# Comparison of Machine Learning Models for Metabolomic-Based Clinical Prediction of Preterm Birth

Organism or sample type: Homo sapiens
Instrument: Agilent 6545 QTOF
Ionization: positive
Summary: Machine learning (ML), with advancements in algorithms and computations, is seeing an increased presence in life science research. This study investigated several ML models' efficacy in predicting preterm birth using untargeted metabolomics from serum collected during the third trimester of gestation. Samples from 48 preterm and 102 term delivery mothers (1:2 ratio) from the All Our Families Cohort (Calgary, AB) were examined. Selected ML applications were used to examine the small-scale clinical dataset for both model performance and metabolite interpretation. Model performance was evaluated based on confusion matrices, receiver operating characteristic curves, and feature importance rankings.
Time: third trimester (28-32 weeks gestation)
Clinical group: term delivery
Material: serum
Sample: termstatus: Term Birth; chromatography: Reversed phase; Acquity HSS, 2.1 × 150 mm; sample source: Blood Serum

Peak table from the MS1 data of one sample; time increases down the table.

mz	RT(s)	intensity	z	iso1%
107.966	5	3.5e2	-	-
90.948	9	3.4e2	-	-
182.961	10	3.6e2	-	-
91.007	11	3.5e2	-	-
173.988	12	3.1e2	-	-
223.988	14	3.1e2	-	-
88.952	15	3.3e2	-	-
90.948	16	3.6e2	-	-
88.952	17	3.2e2	-	-
117.935	19	4.2e2	-	-
91.007	19	3.4e2	-	-
183.987	20	3.2e2	-	-
90.947	20	3.2e2	-	-
201.983	21	3.5e2	-	-
70.991	23	3.3e2	-	-
199.976	25	4.7e2	-	-
143.959	25	3.1e2	-	-
182.961	26	3.4e2	-	-
117.935	26	3.3e2	-	-
97.933	27	3.1e2	-	-
182.961	33	3.4e2	-	-
91.007	36	3.4e2	-	-
70.991	41	3.4e2	-	-
90.948	41	3.6e2	-	-
236.939	42	3.5e2	-	-
114.966	42	3.5e2	-	-
182.961	42	3.5e2	-	-
107.966	42	3.2e2	-	-
98.962	43	3.3e2	-	-
123.092	43	4.1e2	-	-
101.001	43	4.0e2	-	-
188.919	43	3.2e2	-	-
91.014	45	1.0e3	-	-
149.953	45	7.0e2	-	-
157.083	45	6.6e2	-	-
126.998	45	5.5e2	-	-
168.025	45	4.9e2	-	-
73.532	45	1.3e3	-	-
66.018	46	3.9e2	-	-
130.086	46	1.4e3	-	-
309.165	46	7.6e2	-	-
116.070	46	6.1e2	-	-
133.096	46	5.6e2	-	-
146.081	46	4.0e2	-	-
304.894	47	4.0e2	-	-
156.043	47	3.5e2	-	-
959.962	47	3.4e2	-	-
288.921	47	1.3e3	-	-
220.934	47	9.8e2	-	-
156.077	47	7.3e2	-	-
243.940	47	4.5e2	-	-
272.944	47	4.2e2	-	-
310.187	47	3.9e2	-	-
356.908	47	3.4e2	-	-
169.094	48	7.6e2	-	-
424.896	48	3.7e2	-	-
327.051	48	7.4e2	-	-
472.900	48	3.3e2	-	-
189.160	48	1.1e3	-	-
259.064	48	3.5e2	-	-
177.061	48	3.4e2	-	-
540.888	48	3.3e2	-	-
212.040	49	4.4e2	-	-
161.128	49	4.2e2	-	-
159.967	49	3.7e2	-	-
287.070	49	6.6e2	-	-
880.818	49	3.3e2	-	-
940.816	49	5.4e2	-	-
676.858	49	5.3e2	-	-
710.847	49	5.0e2	-	-
355.056	49	4.2e2	-	-
244.923	49	3.5e2	-	-
804.841	50	9.0e2	-	-
872.828	50	7.1e2	-	-
744.845	50	5.4e2	-	-
608.872	50	5.3e2	-	-
778.835	50	3.7e2	-	-
668.868	50	1.7e3	-	-
446.886	50	1.2e3	-	-
736.855	50	1.2e3	-	-
378.899	50	1.1e3	-	-
600.880	50	8.9e2	-	-
310.912	50	8.1e2	-	-
650.848	50	5.2e2	-	-
718.835	50	4.7e2	-	-
582.861	50	4.6e2	-	-
812.831	50	3.6e2	-	-
854.810	50	3.4e2	-	-
514.873	50	7.2e2	-	-
786.821	50	4.4e2	-	-
454.202	51	1.2e3	-	-
364.052	51	9.4e2	-	-
620.027	51	5.6e2	-	-
106.951	51	4.9e2	-	-
624.845	51	2.0e3	-	-
692.833	51	1.7e3	-	-
760.820	51	1.6e3	-	-
552.040	51	1.2e3	-	-
828.806	51	1.1e3	-	-
553.167	51	6.7e2	-	-
